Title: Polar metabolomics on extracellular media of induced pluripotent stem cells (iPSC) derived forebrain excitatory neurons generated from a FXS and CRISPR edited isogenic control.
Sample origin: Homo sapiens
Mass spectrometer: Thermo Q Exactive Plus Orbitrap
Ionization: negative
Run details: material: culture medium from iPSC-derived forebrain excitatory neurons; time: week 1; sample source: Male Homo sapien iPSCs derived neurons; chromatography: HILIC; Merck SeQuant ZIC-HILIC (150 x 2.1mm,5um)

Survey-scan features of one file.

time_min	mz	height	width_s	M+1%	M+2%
5.38	136.039	3.8e4	9	-	-
5.38	94.037	3.7e4	6	-	-
5.38	117.055	3.1e4	10	-	-
5.40	89.020	1.8e5	6	-	-
5.40	103.039	1.4e5	19	-	-
5.40	89.016	9.0e4	9	-	-
5.40	283.164	6.8e4	8	11	-
5.40	130.929	6.0e4	34	-	-
5.40	180.041	4.6e4	17	-	-
5.43	130.081	1.0e5	9	-	-
5.43	248.973	3.1e4	16	-	-
5.43	113.023	3.0e4	6	-	-
5.45	188.092	2.3e5	19	-	-
5.45	84.044	6.2e4	31	-	-
5.45	103.998	5.3e4	13	-	-
5.45	426.135	3.6e4	6	-	-
5.45	167.045	3.4e4	6	-	-
5.47	299.066	9.1e4	7	-	-
5.47	106.036	6.2e4	11	-	-
5.47	139.014	5.4e4	13	-	-
5.47	141.029	5.1e4	11	-	-
5.47	136.998	4.1e4	6	-	-
5.47	365.038	4.0e4	7	-	-
5.47	93.027	3.1e4	7	-	-
5.48	519.155	5.0e4	7	-	-
5.50	222.077	1.8e5	20	-	-
5.50	227.104	1.2e5	9	-	-
5.50	144.019	9.6e4	13	-	-
5.50	220.084	8.6e4	11	-	-
5.50	212.057	7.8e4	13	-	-
5.50	189.041	7.5e4	37	-	-
5.50	244.897	7.2e4	6	-	-
5.50	215.068	6.8e4	9	-	-
5.50	126.030	6.6e4	11	-	-
5.50	181.051	6.3e4	19	-	-
5.50	195.067	6.3e4	13	-	-
5.50	197.057	6.2e4	14	-	-
5.50	189.089	6.2e4	19	-	-
5.50	100.003	6.2e4	11	-	-
5.50	192.077	6.2e4	17	-	-
